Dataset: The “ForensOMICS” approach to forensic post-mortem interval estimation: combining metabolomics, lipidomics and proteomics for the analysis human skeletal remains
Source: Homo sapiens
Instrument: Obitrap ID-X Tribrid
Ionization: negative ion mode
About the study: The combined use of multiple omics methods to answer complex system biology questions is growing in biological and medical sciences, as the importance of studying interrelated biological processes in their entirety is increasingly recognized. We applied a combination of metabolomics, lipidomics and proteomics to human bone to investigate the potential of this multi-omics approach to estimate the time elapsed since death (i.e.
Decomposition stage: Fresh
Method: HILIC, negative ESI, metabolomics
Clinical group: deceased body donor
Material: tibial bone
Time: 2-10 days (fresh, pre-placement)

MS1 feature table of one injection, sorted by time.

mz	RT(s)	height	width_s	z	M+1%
687.085	110	4.3e4	5	-	-
606.869	110	4.1e4	5	-	-
457.264	110	3.8e4	3	-	-
381.112	110	3.3e4	3	-	-
441.233	110	3.3e4	9	-	-
681.460	110	3.2e4	6	-	-
538.881	110	3.1e4	6	-	-
655.193	110	3.1e4	4	-	-
635.162	110	2.9e4	5	-	-
431.200	110	1.4e5	6	1	33
740.843	110	9.9e4	7	-	-
821.080	110	7.4e4	6	-	-
756.817	110	6.8e4	5	-	-
427.253	110	6.2e4	8	-	-
633.422	110	6.1e4	5	-	-
435.201	110	4.9e4	13	-	-
669.245	110	4.8e4	5	-	-
586.416	110	4.4e4	3	-	-
534.273	110	4.1e4	6	-	-
509.237	110	3.9e4	6	-	-
718.443	110	3.4e4	7	-	-
954.981	110	3.3e4	4	-	-
565.105	111	1.4e5	6	-	-
552.856	111	1.3e5	7	-	-
681.495	111	1.3e5	8	1	60
633.093	111	1.3e5	5	-	-
620.843	111	1.0e5	6	-	-
577.356	111	1.0e5	6	-	-
363.232	111	1.0e5	9	-	-
573.417	111	9.9e4	8	1	37
753.093	111	9.8e4	7	-	-
688.830	111	8.4e4	6	-	-
769.067	111	8.3e4	6	-	-
631.134	111	8.1e4	12	-	-
514.891	111	8.0e4	9	-	-
531.103	111	7.9e4	6	-	-
599.090	111	7.7e4	5	-	-
446.904	111	7.2e4	9	-	-
699.122	111	7.0e4	9	-	-
837.054	111	6.6e4	5	-	-
